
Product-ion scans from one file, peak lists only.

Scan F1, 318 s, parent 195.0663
picco 93.0300 int. 6.2
picco 121.0693 int. 3.4
picco 131.0461 int. 7.3
picco 147.0292 int. 34.2
picco 148.0464 int. 3.4
picco 149.0608 int. 49.0
picco 150.0650 int. 5.5
picco 177.0295 int. 4.1
picco 177.0541 int. 4.1
picco 195.0661 int. 100.0
